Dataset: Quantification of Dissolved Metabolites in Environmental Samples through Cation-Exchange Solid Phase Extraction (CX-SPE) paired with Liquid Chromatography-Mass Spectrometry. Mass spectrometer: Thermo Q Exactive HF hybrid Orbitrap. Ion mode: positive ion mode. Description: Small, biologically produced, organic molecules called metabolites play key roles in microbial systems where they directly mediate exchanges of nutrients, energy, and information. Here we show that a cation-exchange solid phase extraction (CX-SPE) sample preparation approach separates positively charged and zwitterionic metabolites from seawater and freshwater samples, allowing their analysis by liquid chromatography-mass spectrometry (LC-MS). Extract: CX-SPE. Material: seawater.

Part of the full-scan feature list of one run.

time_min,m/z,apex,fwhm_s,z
7.70,180.380,3.3e4,4,-
7.70,93.034,2.9e4,218,-
7.71,257.150,7.6e4,78,-
7.71,279.159,3.2e4,17,-
7.71,224.100,2.9e4,50,-
7.71,145.986,2.8e4,87,-
7.71,372.961,2.8e4,25,-
7.71,239.149,2.5e4,10,-
7.71,285.182,2.5e4,30,-
7.71,430.021,2.3e4,20,-
7.71,407.050,2.3e4,50,-
7.71,98.090,1.9e4,10,-
7.73,269.035,2.7e4,40,-
7.73,68.050,2.3e4,12,-
7.73,564.259,2.1e4,7,-
7.74,84.064,8.0e4,663,-
7.74,477.227,2.4e4,12,-
7.74,403.234,2.0e4,5,-
7.74,319.055,1.9e4,8,-
7.74,247.166,1.8e4,12,-
7.78,62.073,3.7e4,13,-
7.78,368.601,3.4e4,27,-
7.78,178.058,2.8e4,59,-
7.78,220.133,2.4e4,10,-
7.78,146.082,2.2e4,17,-
7.78,521.217,1.9e4,9,-
7.78,187.122,1.7e4,6,-
7.78,209.128,1.6e4,6,-
7.78,164.136,1.6e4,7,-
7.78,94.053,1.5e4,8,-
7.79,122.097,8.9e4,841,-
7.79,112.062,5.2e4,13,-
7.79,120.056,3.1e4,11,-
7.79,278.903,2.5e4,12,-
7.79,349.994,2.2e4,25,-
7.79,217.107,2.2e4,17,-
7.79,98.097,2.1e4,26,-
7.79,148.112,1.9e4,27,-
7.81,96.056,6.2e4,18,-
7.81,126.105,5.0e4,12,-
7.81,202.108,2.1e4,9,-
7.81,506.206,2.1e4,19,-
7.81,120.081,2.0e4,24,-
7.81,297.160,2.0e4,11,-
7.81,132.056,1.7e4,8,-
7.81,256.264,1.7e4,8,-
7.82,153.066,3.3e4,21,-
7.82,580.687,2.5e4,30,-
7.82,97.065,1.9e4,42,-
7.82,175.098,1.8e4,26,-
7.84,105.045,9.7e4,9,-
7.84,369.101,2.5e4,27,-
7.84,124.040,2.4e4,41,-
7.84,222.113,2.4e4,10,-
7.84,244.118,2.0e4,14,-
7.85,578.275,8.7e4,151,-
7.85,84.045,5.3e4,15,-
7.85,385.197,3.6e4,48,-
7.85,128.107,2.7e4,250,-
7.85,196.072,2.7e4,20,-
7.85,251.223,2.6e4,103,-
7.85,261.121,2.5e4,65,-
7.85,313.143,2.4e4,15,-
7.85,237.076,2.4e4,29,-
7.85,456.156,2.2e4,27,-
7.85,224.128,1.6e4,19,-
7.87,445.667,6.3e4,73,-
7.87,154.061,2.9e4,15,-
7.87,110.080,1.9e4,26,-
7.87,187.144,1.9e4,16,-
7.87,257.165,1.8e4,11,-
7.87,232.137,1.5e4,9,-
7.88,123.081,2.5e4,37,-
7.88,154.086,2.3e4,12,-
7.88,156.102,1.8e4,22,-
7.88,208.097,1.7e4,7,-
7.90,95.050,2.8e4,112,-
7.90,616.264,2.4e4,12,-
7.90,145.061,1.9e4,9,-
7.90,170.027,1.9e4,8,-
7.90,211.108,1.8e4,7,-
7.92,474.145,7.0e4,23,2
7.92,312.144,1.9e4,7,-
7.92,196.097,1.7e4,12,-
7.92,372.961,1.6e4,8,-
7.92,138.969,1.6e4,14,-
7.93,113.046,3.0e4,24,-
7.93,90.067,2.1e4,6,-
7.93,224.092,1.9e4,9,-
7.93,163.087,1.8e4,13,-
7.93,219.047,1.7e4,7,-
7.93,164.136,1.6e4,5,-
7.95,257.152,6.0e4,5,-
7.95,126.086,2.4e4,26,-
7.95,226.211,2.2e4,38,-
7.95,551.709,1.8e4,8,-
7.95,128.071,1.7e4,10,-
7.96,166.108,4.4e4,16,-
7.96,174.113,3.2e4,26,-
7.96,137.046,2.4e4,17,-
7.96,252.025,1.9e4,14,-
7.98,84.081,2.8e4,38,-
7.98,243.134,2.1e4,9,-
7.98,167.082,1.6e4,8,-
7.98,175.108,1.5e4,9,-
8.00,340.619,3.0e4,31,-
8.00,561.082,2.5e4,23,-
8.00,82.946,2.0e4,21,-
8.01,157.061,2.7e4,25,-
8.01,179.064,2.3e4,24,-
8.01,112.040,2.0e4,11,-
8.01,434.039,1.7e4,9,-
8.01,108.056,1.6e4,15,-
8.01,113.084,1.5e4,7,-
8.03,100.051,6.2e4,10,-
8.03,112.076,4.5e4,97,-
8.03,184.108,1.9e4,33,-
8.03,462.143,1.8e4,12,-
8.03,138.137,1.7e4,10,-
8.03,298.176,1.4e4,5,-
8.04,427.155,2.5e4,30,-
8.04,521.217,2.4e4,29,-
8.04,148.112,2.1e4,19,-
8.04,164.093,1.9e4,7,-
8.06,141.034,2.9e4,14,-
8.06,466.991,2.6e4,10,-
8.06,233.915,2.0e4,12,-
8.06,235.108,1.8e4,10,-
8.06,227.175,1.6e4,16,-
8.06,161.096,1.6e4,10,-
8.07,139.143,7.4e4,12,-
8.07,317.171,2.4e4,41,-
8.07,616.264,2.3e4,10,-
8.07,88.022,1.8e4,34,-
8.07,312.144,1.7e4,6,-
8.07,247.166,1.6e4,14,-
8.07,137.071,1.6e4,6,-
8.07,256.264,1.6e4,7,-
8.07,244.118,1.6e4,8,-
8.09,121.040,4.3e4,14,-
8.09,232.062,4.0e4,68,-
8.09,252.138,3.9e4,85,-
8.09,315.158,3.4e4,93,-
8.09,189.020,1.9e4,25,-
8.09,154.087,1.8e4,18,-
8.09,335.158,1.8e4,21,-
8.09,212.323,1.6e4,11,-
8.11,136.021,5.7e4,6,-
8.11,152.071,3.1e4,24,-
8.11,135.044,2.1e4,32,-
8.11,590.064,1.9e4,5,-
8.11,189.074,1.9e4,32,-
8.11,114.055,1.7e4,5,-
8.11,127.062,1.7e4,17,-
8.11,180.008,1.5e4,5,-
8.11,225.123,1.5e4,17,-
8.12,182.081,3.2e4,36,-
8.12,193.002,2.4e4,17,-
8.12,314.018,2.3e4,39,-
8.14,313.143,2.2e4,25,-
8.14,140.107,1.4e4,10,-
8.14,214.180,1.4e4,7,-
8.15,140.054,4.3e4,12,-
8.15,216.095,3.4e4,123,-
8.15,226.108,2.1e4,20,-
8.15,430.022,1.8e4,6,-
8.15,506.206,1.7e4,10,-
8.15,86.097,1.6e4,14,-
8.15,312.040,1.5e4,13,-
8.15,394.189,1.5e4,5,-
8.17,257.152,4.6e4,5,-
8.17,497.118,3.7e4,9,-
8.17,130.061,2.2e4,15,-
8.17,109.102,2.2e4,31,-
8.17,179.118,1.8e4,7,-
8.17,128.071,1.8e4,8,-
8.17,217.089,1.6e4,6,-
8.17,659.288,1.6e4,15,-
8.18,549.071,4.3e4,10,-
8.18,601.662,1.8e4,7,-
8.18,149.060,1.7e4,9,-
8.20,335.986,4.4e4,8,-
8.20,124.898,3.2e4,9,-
8.20,496.119,2.7e4,7,-
8.20,185.069,2.6e4,15,-
8.21,547.073,5.1e4,8,-
8.21,126.895,3.7e4,9,-
8.21,244.118,1.7e4,8,-
8.21,318.301,1.5e4,8,-
8.21,391.574,1.4e4,5,-
8.23,174.124,6.2e4,20,-
8.23,337.983,4.3e4,9,-
8.25,602.661,2.4e4,9,-
8.25,237.076,2.2e4,18,-
8.25,137.071,1.7e4,4,-
8.25,161.092,1.6e4,9,-
8.26,298.176,1.5e4,11,-
8.28,148.097,8.3e4,29,-
8.28,140.034,2.6e4,6,-
8.28,551.211,2.1e4,9,-
